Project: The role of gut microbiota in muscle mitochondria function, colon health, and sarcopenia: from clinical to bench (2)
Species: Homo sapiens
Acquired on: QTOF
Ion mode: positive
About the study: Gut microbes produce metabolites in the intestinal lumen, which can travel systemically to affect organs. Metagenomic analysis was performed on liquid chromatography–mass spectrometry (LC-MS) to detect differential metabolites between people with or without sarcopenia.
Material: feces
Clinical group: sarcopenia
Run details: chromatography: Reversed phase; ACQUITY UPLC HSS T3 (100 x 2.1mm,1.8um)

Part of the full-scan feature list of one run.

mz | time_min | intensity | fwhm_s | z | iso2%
365.266 | 7.23 | 4.3e2 | 3 | - | -
517.348 | 7.24 | 3.8e2 | 7 | - | -
533.343 | 7.24 | 3.4e2 | 10 | - | -
561.338 | 7.24 | 2.7e2 | 5 | - | -
443.287 | 7.27 | 1.0e3 | 3 | - | -
421.305 | 7.27 | 5.0e2 | 2 | - | -
305.173 | 7.28 | 4.6e2 | 3 | - | -
255.195 | 7.28 | 3.0e2 | 8 | - | -
104.993 | 7.29 | 6.1e2 | 14 | - | -
258.279 | 7.30 | 5.6e2 | 4 | - | -
323.183 | 7.30 | 2.7e2 | 3 | - | -
475.303 | 7.31 | 8.9e2 | 3 | - | -
157.974 | 7.31 | 3.6e2 | 11 | - | -
180.978 | 7.32 | 1.2e3 | 28 | - | -
369.347 | 7.32 | 6.8e2 | 4 | - | -
390.357 | 7.32 | 1.0e3 | 5 | - | -
414.298 | 7.32 | 4.1e2 | 3 | - | -
392.315 | 7.33 | 7.7e2 | 3 | - | -
262.981 | 7.33 | 5.9e2 | 12 | - | -
374.304 | 7.33 | 3.6e2 | 2 | - | -
119.085 | 7.34 | 8.5e2 | 3 | - | -
513.318 | 7.34 | 5.0e2 | 7 | - | -
91.055 | 7.34 | 3.5e2 | 2 | - | -
432.238 | 7.35 | 1.1e3 | 3 | - | -
453.167 | 7.35 | 6.7e2 | 3 | - | -
702.492 | 7.35 | 4.7e2 | 2 | - | -
187.064 | 7.35 | 3.2e2 | 5 | - | -
281.138 | 7.35 | 3.2e2 | 2 | - | -
338.967 | 7.36 | 4.8e2 | 19 | - | -
389.268 | 7.37 | 5.4e2 | 4 | - | -
519.415 | 7.37 | 4.6e2 | 2 | - | -
297.242 | 7.37 | 4.0e2 | 12 | - | -
369.224 | 7.37 | 3.9e2 | 3 | - | -
299.258 | 7.39 | 5.3e2 | 4 | - | -
339.250 | 7.39 | 4.0e2 | 3 | - | -
408.120 | 7.39 | 3.8e2 | 2 | - | -
443.288 | 7.40 | 8.5e2 | 3 | - | -
597.270 | 7.40 | 7.7e2 | 3 | 1 | -
421.305 | 7.40 | 6.9e2 | 2 | - | -
158.997 | 7.40 | 5.3e2 | 31 | - | -
107.967 | 7.40 | 4.2e2 | 10 | - | -
403.294 | 7.41 | 6.6e2 | 3 | - | -
330.263 | 7.42 | 3.5e2 | 2 | - | -
329.005 | 7.42 | 2.9e2 | 3 | - | -
335.219 | 7.42 | 7.7e2 | 28 | - | -
291.193 | 7.42 | 7.3e2 | 28 | - | -
327.007 | 7.42 | 3.2e2 | 3 | - | -
439.331 | 7.43 | 9.5e2 | 4 | 1 | -
491.296 | 7.44 | 4.4e2 | 12 | - | -
484.363 | 7.44 | 4.3e2 | 4 | - | -
465.281 | 7.44 | 3.6e2 | 6 | - | -
375.289 | 7.45 | 7.6e2 | 3 | - | -
547.359 | 7.45 | 3.7e2 | 8 | - | -
415.281 | 7.46 | 1.5e3 | 3 | - | -
514.349 | 7.46 | 5.7e2 | 2 | - | -
431.255 | 7.46 | 4.6e2 | 2 | - | -
447.271 | 7.46 | 3.7e2 | 8 | - | -
81.070 | 7.47 | 5.1e2 | 32 | - | -
312.292 | 7.48 | 1.0e3 | 4 | - | -
395.110 | 7.48 | 4.5e2 | 3 | - | -
475.302 | 7.48 | 3.5e2 | 9 | - | -
351.287 | 7.49 | 4.9e2 | 2 | - | -
472.274 | 7.49 | 4.0e2 | 4 | - | -
286.238 | 7.49 | 3.2e2 | 5 | - | -
307.189 | 7.49 | 3.0e2 | 3 | - | -
583.252 | 7.50 | 6.7e2 | 3 | - | -
338.967 | 7.51 | 4.7e2 | 3 | - | -
95.085 | 7.51 | 3.8e2 | 8 | - | -
157.974 | 7.51 | 2.9e2 | 3 | - | -
228.197 | 7.51 | 2.8e2 | 7 | - | -
364.270 | 7.51 | 2.6e2 | 3 | - | -
453.346 | 7.52 | 1.3e3 | 3 | - | -
269.211 | 7.52 | 1.2e3 | 28 | - | -
251.200 | 7.52 | 6.3e2 | 37 | - | -
529.889 | 7.52 | 4.6e2 | 71 | - | -
321.240 | 7.52 | 3.4e2 | 6 | - | -
279.232 | 7.52 | 3.1e2 | 7 | - | -
537.285 | 7.52 | 4.5e2 | 21 | - | -
337.235 | 7.52 | 4.1e2 | 13 | - | -
369.224 | 7.52 | 3.1e2 | 6 | - | -
748.344 | 7.52 | 3.1e2 | 2 | - | -
535.323 | 7.53 | 1.0e3 | 4 | - | -
497.345 | 7.53 | 5.1e2 | 7 | - | -
495.330 | 7.53 | 4.8e2 | 11 | - | -
489.281 | 7.53 | 3.9e2 | 8 | - | -
595.347 | 7.53 | 3.8e2 | 8 | - | -
515.296 | 7.53 | 3.7e2 | 6 | - | -
537.337 | 7.53 | 3.6e2 | 2 | - | -
221.153 | 7.53 | 2.9e2 | 8 | - | -
519.328 | 7.54 | 1.2e3 | 5 | 1 | -
517.313 | 7.54 | 9.6e2 | 10 | 1 | -
517.349 | 7.54 | 7.0e2 | 10 | - | -
533.307 | 7.54 | 6.4e2 | 5 | - | -
807.569 | 7.54 | 6.3e2 | 2 | - | -
473.286 | 7.54 | 6.1e2 | 6 | - | -
521.344 | 7.54 | 5.5e2 | 5 | - | -
449.287 | 7.54 | 5.1e2 | 8 | - | -
493.313 | 7.54 | 4.3e2 | 9 | - | -
545.343 | 7.54 | 4.2e2 | 8 | - | -
563.354 | 7.54 | 3.9e2 | 8 | - | -
477.320 | 7.54 | 3.8e2 | 10 | - | -
531.328 | 7.54 | 3.0e2 | 7 | - | -
415.282 | 7.55 | 1.1e3 | 3 | - | -
375.289 | 7.55 | 1.0e3 | 3 | - | -
823.537 | 7.55 | 4.5e2 | 2 | - | -
561.338 | 7.55 | 4.0e2 | 8 | - | -
451.304 | 7.57 | 3.3e2 | 7 | - | -
421.317 | 7.57 | 6.8e2 | 3 | - | -
371.326 | 7.57 | 6.0e2 | 3 | - | -
751.510 | 7.58 | 1.3e3 | 2 | 1 | -
444.346 | 7.58 | 4.5e2 | 5 | - | -
407.300 | 7.58 | 3.9e2 | 2 | - | -
474.226 | 7.58 | 3.8e2 | 2 | - | -
718.334 | 7.60 | 4.5e2 | 2 | - | -
262.981 | 7.61 | 3.8e2 | 4 | - | -
690.565 | 7.62 | 5.4e2 | 5 | - | -
499.247 | 7.63 | 3.5e2 | 3 | - | -
309.258 | 7.65 | 1.3e3 | 4 | 1 | -
882.501 | 7.65 | 1.2e3 | 3 | 1 | -
426.261 | 7.65 | 8.3e2 | 3 | - | -
337.252 | 7.65 | 6.3e2 | 3 | - | -
605.397 | 7.65 | 5.5e2 | 2 | 2 | -
825.523 | 7.65 | 4.7e2 | 2 | - | -
816.535 | 7.65 | 3.9e2 | 2 | - | -
861.498 | 7.66 | 8.0e2 | 3 | 1 | 47
904.490 | 7.66 | 7.2e2 | 3 | 1 | -
514.217 | 7.66 | 5.5e2 | 3 | - | -
498.243 | 7.66 | 1.2e3 | 4 | - | -
406.332 | 7.70 | 3.7e2 | 2 | - | -
714.492 | 7.72 | 1.3e3 | 4 | 1 | 28
846.440 | 7.72 | 9.9e2 | 2 | - | -
91.055 | 7.73 | 1.3e3 | 3 | - | -
460.269 | 7.73 | 1.3e3 | 4 | 1 | -
473.265 | 7.73 | 9.9e2 | 4 | - | -
295.117 | 7.73 | 6.9e2 | 3 | - | -
107.086 | 7.73 | 6.7e2 | 4 | - | -
446.253 | 7.74 | 7.3e2 | 4 | - | -
346.332 | 7.75 | 2.9e2 | 13 | - | -
547.327 | 7.76 | 1.0e3 | 4 | 1 | -
291.194 | 7.76 | 8.5e2 | 18 | - | -
240.987 | 7.76 | 2.5e2 | 2 | - | -
420.341 | 7.76 | 2.4e2 | 2 | - | -
825.452 | 7.77 | 3.4e2 | 3 | - | -
81.070 | 7.78 | 3.5e2 | 13 | - | -
479.335 | 7.78 | 2.8e2 | 5 | - | -
371.257 | 7.79 | 1.4e3 | 3 | - | -
466.352 | 7.79 | 1.1e3 | 3 | - | -
427.224 | 7.79 | 8.6e2 | 3 | - | -
519.328 | 7.79 | 6.8e2 | 11 | - | -
859.567 | 7.79 | 5.6e2 | 2 | - | -
535.322 | 7.80 | 3.9e2 | 9 | - | -
531.328 | 7.80 | 3.4e2 | 4 | - | -
545.343 | 7.80 | 2.5e2 | 3 | - | -
517.312 | 7.81 | 4.0e2 | 19 | - | -
518.352 | 7.82 | 3.1e2 | 7 | - | -
365.352 | 7.83 | 5.2e2 | 5 | - | -
537.285 | 7.85 | 3.8e2 | 12 | - | -
95.085 | 7.85 | 3.6e2 | 21 | - | -
240.987 | 7.85 | 3.4e2 | 8 | - | -
440.276 | 7.86 | 3.0e2 | 3 | - | -
293.211 | 7.86 | 6.5e2 | 34 | - | -
441.335 | 7.87 | 3.3e2 | 10 | - | -
251.200 | 7.88 | 7.4e2 | 24 | - | -
333.203 | 7.88 | 7.1e2 | 34 | - | -
101.950 | 7.89 | 1.1e3 | 34 | - | -
311.221 | 7.89 | 5.6e2 | 35 | - | -
309.205 | 7.89 | 5.3e2 | 34 | - | -
351.214 | 7.90 | 7.6e2 | 24 | - | -
346.258 | 7.90 | 4.4e2 | 33 | - | -
581.429 | 7.90 | 3.5e2 | 2 | - | -
547.360 | 7.90 | 2.8e2 | 3 | - | -
517.385 | 7.91 | 6.3e2 | 4 | - | -
304.299 | 7.91 | 4.6e2 | 6 | - | -
229.141 | 7.91 | 3.5e2 | 3 | - | -
517.349 | 7.91 | 9.0e2 | 27 | - | -
349.199 | 7.91 | 3.4e2 | 8 | - | -
89.060 | 7.91 | 2.4e2 | 2 | - | -
262.981 | 7.92 | 6.2e2 | 33 | - | -
338.967 | 7.92 | 5.4e2 | 33 | - | -
718.334 | 7.93 | 1.0e3 | 6 | 1 | 33
282.251 | 7.93 | 2.6e2 | 4 | - | -
325.273 | 7.95 | 3.1e2 | 2 | - | -
119.085 | 7.96 | 1.0e3 | 4 | - | -
453.167 | 7.96 | 9.5e2 | 3 | - | -
157.974 | 7.96 | 4.7e2 | 34 | - | -
479.334 | 7.96 | 2.5e2 | 6 | - | -
82.999 | 7.97 | 2.9e2 | 6 | - | -
526.431 | 7.98 | 2.3e2 | 6 | - | -
347.258 | 7.99 | 3.5e2 | 5 | - | -
205.143 | 8.00 | 7.6e2 | 35 | - | -
163.133 | 8.00 | 4.9e2 | 33 | - | -
367.332 | 8.00 | 3.8e2 | 4 | - | -
545.344 | 8.00 | 3.1e2 | 2 | - | -
449.287 | 8.03 | 3.1e2 | 4 | - | -
477.319 | 8.03 | 3.0e2 | 8 | - | -
462.258 | 8.04 | 8.1e2 | 7 | - | -
104.993 | 8.04 | 7.1e2 | 34 | - | -
321.240 | 8.05 | 6.7e2 | 29 | - | -
475.303 | 8.05 | 3.7e2 | 24 | - | -
595.347 | 8.05 | 3.2e2 | 4 | - | -
80.948 | 8.06 | 2.9e2 | 4 | - | -
535.323 | 8.06 | 2.8e2 | 4 | - | -
335.219 | 8.06 | 8.8e2 | 20 | - | -
295.227 | 8.06 | 8.0e2 | 31 | - | -
313.238 | 8.06 | 3.8e2 | 4 | - | -
240.987 | 8.07 | 4.2e2 | 6 | - | -
433.331 | 8.08 | 8.1e2 | 3 | - | -
158.997 | 8.08 | 3.6e2 | 33 | - | -
119.085 | 8.09 | 5.8e2 | 5 | - | -
328.248 | 8.09 | 5.2e2 | 34 | - | -
298.246 | 8.09 | 2.7e2 | 5 | - | -
432.238 | 8.10 | 1.2e3 | 4 | 1 | -
453.167 | 8.10 | 6.2e2 | 4 | - | -
457.293 | 8.10 | 3.6e2 | 2 | - | -
277.180 | 8.11 | 1.5e3 | 3 | - | -
349.198 | 8.11 | 1.3e3 | 3 | - | -
295.190 | 8.11 | 5.2e2 | 2 | - | -
312.159 | 8.11 | 4.8e2 | 3 | - | -
531.328 | 8.11 | 4.1e2 | 16 | - | -
409.342 | 8.12 | 3.9e2 | 3 | - | -
473.325 | 8.12 | 3.6e2 | 17 | - | -
718.334 | 8.12 | 3.4e2 | 4 | - | -
429.260 | 8.12 | 3.4e2 | 2 | - | -
332.280 | 8.14 | 4.1e2 | 24 | - | -
299.257 | 8.15 | 4.6e2 | 2 | - | -
484.240 | 8.15 | 3.1e2 | 2 | - | -
281.247 | 8.16 | 1.2e3 | 31 | - | -
545.344 | 8.16 | 2.9e2 | 4 | - | -
459.345 | 8.17 | 5.3e2 | 25 | - | -
521.345 | 8.17 | 3.1e2 | 3 | - | -
441.335 | 8.18 | 4.6e2 | 15 | - | -
81.070 | 8.18 | 3.4e2 | 27 | - | -
526.430 | 8.18 | 2.8e2 | 7 | - | -
228.129 | 8.19 | 5.6e2 | 34 | - | -
529.889 | 8.19 | 4.5e2 | 35 | - | -
297.242 | 8.20 | 1.4e3 | 26 | - | -
443.350 | 8.20 | 3.5e2 | 22 | - | -
475.341 | 8.20 | 3.0e2 | 7 | - | -
180.978 | 8.20 | 1.4e3 | 35 | - | -
319.224 | 8.20 | 1.2e3 | 18 | 1 | -
314.268 | 8.20 | 8.4e2 | 27 | - | -
107.967 | 8.21 | 4.9e2 | 31 | - | -
279.232 | 8.22 | 9.1e2 | 19 | - | -
600.416 | 8.23 | 5.7e2 | 15 | 1 | -
515.333 | 8.24 | 4.9e2 | 17 | - | -
545.344 | 8.24 | 3.1e2 | 3 | - | -
298.246 | 8.24 | 3.1e2 | 5 | - | -
240.987 | 8.24 | 2.7e2 | 3 | - | -
457.330 | 8.25 | 4.0e2 | 8 | - | -
718.334 | 8.25 | 6.0e2 | 6 | - | -
501.318 | 8.25 | 3.2e2 | 21 | - | -
477.318 | 8.25 | 3.2e2 | 6 | - | -
929.478 | 8.27 | 5.8e2 | 4 | - | -
339.268 | 8.29 | 1.2e3 | 4 | 1 | -
867.512 | 8.29 | 5.5e2 | 3 | - | -
375.289 | 8.30 | 1.2e3 | 4 | 1 | -
889.487 | 8.30 | 6.2e2 | 3 | 1 | -
490.246 | 8.30 | 3.7e2 | 4 | - | -
841.511 | 8.30 | 3.6e2 | 3 | - | -
478.292 | 8.31 | 5.7e2 | 2 | - | -
436.281 | 8.31 | 5.5e2 | 2 | - | -
373.273 | 8.35 | 1.1e3 | 3 | - | -
477.315 | 8.35 | 1.1e3 | 4 | - | -
803.541 | 8.35 | 7.2e2 | 2 | - | -
830.641 | 8.35 | 5.9e2 | 3 | - | -
503.332 | 8.35 | 2.9e2 | 2 | - | -
897.675 | 8.35 | 1.1e3 | 2 | - | -
898.679 | 8.35 | 1.1e3 | 2 | 1 | -
547.359 | 8.35 | 9.1e2 | 5 | - | -
850.607 | 8.35 | 8.3e2 | 2 | 1 | -
355.263 | 8.35 | 7.1e2 | 3 | - | -
501.317 | 8.35 | 6.1e2 | 10 | - | -
828.625 | 8.35 | 5.4e2 | 2 | - | -
563.353 | 8.35 | 4.6e2 | 8 | - | -
545.344 | 8.35 | 4.2e2 | 6 | - | -
341.352 | 8.35 | 4.1e2 | 4 | - | -
475.303 | 8.35 | 4.0e2 | 6 | - | -
517.313 | 8.35 | 4.0e2 | 9 | - | -
535.321 | 8.35 | 3.0e2 | 4 | - | -
281.247 | 8.36 | 1.2e3 | 23 | - | -
591.384 | 8.36 | 3.1e2 | 3 | - | -
449.286 | 8.37 | 3.3e2 | 4 | - | -
770.325 | 8.38 | 3.3e2 | 2 | - | -
590.476 | 8.38 | 2.8e2 | 2 | - | -
309.205 | 8.40 | 2.6e2 | 6 | - | -
397.310 | 8.41 | 3.3e2 | 2 | - | -
293.211 | 8.42 | 5.2e2 | 52 | - | -
346.258 | 8.42 | 2.7e2 | 5 | - | -
479.334 | 8.43 | 3.8e2 | 7 | - | -
457.330 | 8.44 | 9.2e2 | 18 | - | -
256.964 | 8.44 | 8.6e2 | 17 | - | -
335.219 | 8.44 | 3.7e2 | 9 | - | -
95.085 | 8.45 | 2.9e2 | 9 | - | -
124.024 | 8.45 | 7.5e2 | 52 | - | -
466.351 | 8.45 | 6.2e2 | 6 | - | -
385.342 | 8.45 | 4.8e2 | 4 | - | -
314.269 | 8.46 | 9.7e2 | 32 | - | -
475.341 | 8.46 | 9.0e2 | 18 | - | -
459.346 | 8.46 | 6.2e2 | 30 | - | -
251.200 | 8.46 | 3.3e2 | 17 | - | -
89.059 | 8.46 | 2.6e2 | 6 | - | -
441.335 | 8.47 | 6.8e2 | 31 | - | -
516.337 | 8.48 | 4.3e2 | 15 | - | -
473.324 | 8.49 | 1.1e3 | 4 | 1 | -
454.293 | 8.49 | 9.1e2 | 3 | - | -
901.673 | 8.49 | 7.9e2 | 2 | - | -
718.333 | 8.49 | 7.5e2 | 7 | - | -
397.310 | 8.49 | 5.9e2 | 3 | - | -
482.405 | 8.49 | 2.9e2 | 11 | - | -
526.430 | 8.49 | 2.7e2 | 7 | - | -
415.320 | 8.50 | 8.7e2 | 4 | - | -
392.254 | 8.50 | 5.7e2 | 3 | - | -
515.333 | 8.50 | 1.1e3 | 18 | - | -
537.301 | 8.50 | 4.3e2 | 2 | - | -
356.352 | 8.51 | 8.4e2 | 6 | - | -
415.211 | 8.52 | 1.3e3 | 3 | 1 | -
437.193 | 8.52 | 7.6e2 | 3 | - | -
531.328 | 8.52 | 4.9e2 | 6 | - | -
458.333 | 8.53 | 2.8e2 | 5 | - | -
80.948 | 8.54 | 3.4e2 | 10 | - | -
351.214 | 8.55 | 4.1e2 | 28 | - | -
332.279 | 8.56 | 5.1e2 | 35 | - | -
338.967 | 8.56 | 3.9e2 | 11 | - | -
447.347 | 8.56 | 3.1e2 | 5 | - | -
296.258 | 8.57 | 3.7e2 | 2 | - | -
165.091 | 8.57 | 3.1e2 | 9 | - | -
311.222 | 8.58 | 4.7e2 | 26 | - | -
325.237 | 8.58 | 4.1e2 | 3 | - | -
280.236 | 8.58 | 2.8e2 | 5 | - | -
476.345 | 8.58 | 2.7e2 | 3 | - | -
157.017 | 8.59 | 6.1e2 | 51 | - | -
158.997 | 8.59 | 3.0e2 | 19 | - | -
269.211 | 8.59 | 2.5e2 | 2 | - | -
180.978 | 8.60 | 1.2e3 | 16 | - | -
347.219 | 8.60 | 3.2e2 | 2 | - | -
439.320 | 8.60 | 2.8e2 | 7 | - | -
437.304 | 8.60 | 2.6e2 | 3 | - | -
333.203 | 8.60 | 4.6e2 | 70 | - | -
281.175 | 8.61 | 8.4e2 | 3 | - | -
335.183 | 8.61 | 7.7e2 | 3 | - | -
313.201 | 8.61 | 5.0e2 | 2 | - | -
390.335 | 8.61 | 4.7e2 | 4 | - | -
298.246 | 8.61 | 4.3e2 | 27 | - | -
101.950 | 8.62 | 9.8e2 | 18 | - | -
249.148 | 8.62 | 5.6e2 | 3 | - | -
262.981 | 8.62 | 5.0e2 | 49 | - | -
454.388 | 8.62 | 3.7e2 | 2 | - | -
245.151 | 8.64 | 1.1e3 | 3 | - | -
142.976 | 8.64 | 5.8e2 | 51 | - | -
445.331 | 8.64 | 4.8e2 | 3 | - | -
320.228 | 8.64 | 3.7e2 | 16 | - | -
240.987 | 8.64 | 2.8e2 | 5 | - | -
328.249 | 8.64 | 2.3e2 | 2 | - | -
519.328 | 8.65 | 3.4e2 | 11 | - | -
309.205 | 8.67 | 3.4e2 | 15 | - | -
447.346 | 8.67 | 2.6e2 | 8 | - | -
313.274 | 8.68 | 2.8e2 | 7 | - | -
907.575 | 8.69 | 5.5e2 | 2 | - | -
492.244 | 8.69 | 5.0e2 | 3 | - | -
498.256 | 8.69 | 4.0e2 | 3 | - | -
503.333 | 8.69 | 3.6e2 | 20 | - | -
376.321 | 8.70 | 4.7e2 | 2 | - | -
165.090 | 8.70 | 3.1e2 | 5 | - | -
359.220 | 8.70 | 3.9e2 | 3 | - | -
609.338 | 8.70 | 3.8e2 | 2 | - | -
429.335 | 8.70 | 3.3e2 | 7 | - | -
473.326 | 8.70 | 3.2e2 | 4 | - | -
229.141 | 8.73 | 3.0e2 | 3 | - | -
483.306 | 8.75 | 3.9e2 | 2 | - | -
296.258 | 8.75 | 3.7e2 | 2 | - | -
335.219 | 8.77 | 3.7e2 | 70 | - | -
280.235 | 8.77 | 3.2e2 | 2 | - | -
89.059 | 8.77 | 3.2e2 | 4 | - | -
501.354 | 8.78 | 1.4e3 | 19 | - | -
411.359 | 8.78 | 8.5e2 | 5 | - | -
444.356 | 8.78 | 5.6e2 | 27 | - | -
518.321 | 8.78 | 5.5e2 | 3 | - | -
461.362 | 8.78 | 4.4e2 | 34 | - | -
425.341 | 8.79 | 1.1e3 | 22 | - | -
517.346 | 8.79 | 6.1e2 | 40 | - | -
602.423 | 8.79 | 4.3e2 | 38 | - | -
330.337 | 8.80 | 2.8e2 | 6 | - | -
426.344 | 8.81 | 3.7e2 | 18 | - | -
337.235 | 8.84 | 8.5e2 | 38 | - | -
483.307 | 8.84 | 5.6e2 | 5 | - | -
502.357 | 8.84 | 4.1e2 | 20 | - | -
526.429 | 8.84 | 3.0e2 | 4 | - | -
599.408 | 8.86 | 4.4e2 | 36 | - | -
80.948 | 8.86 | 3.7e2 | 20 | - | -
309.204 | 8.86 | 3.0e2 | 5 | - | -
280.236 | 8.87 | 3.1e2 | 6 | - | -
427.389 | 8.88 | 8.2e2 | 3 | - | -
449.371 | 8.88 | 5.2e2 | 2 | - | -
298.246 | 8.89 | 3.8e2 | 18 | - | -
296.258 | 8.90 | 5.7e2 | 6 | - | -
157.974 | 8.90 | 5.4e2 | 53 | - | -
318.241 | 8.90 | 3.9e2 | 4 | - | -
387.252 | 8.92 | 2.8e2 | 5 | - | -
439.320 | 8.93 | 5.3e2 | 3 | - | -
165.091 | 8.93 | 3.4e2 | 9 | - | -
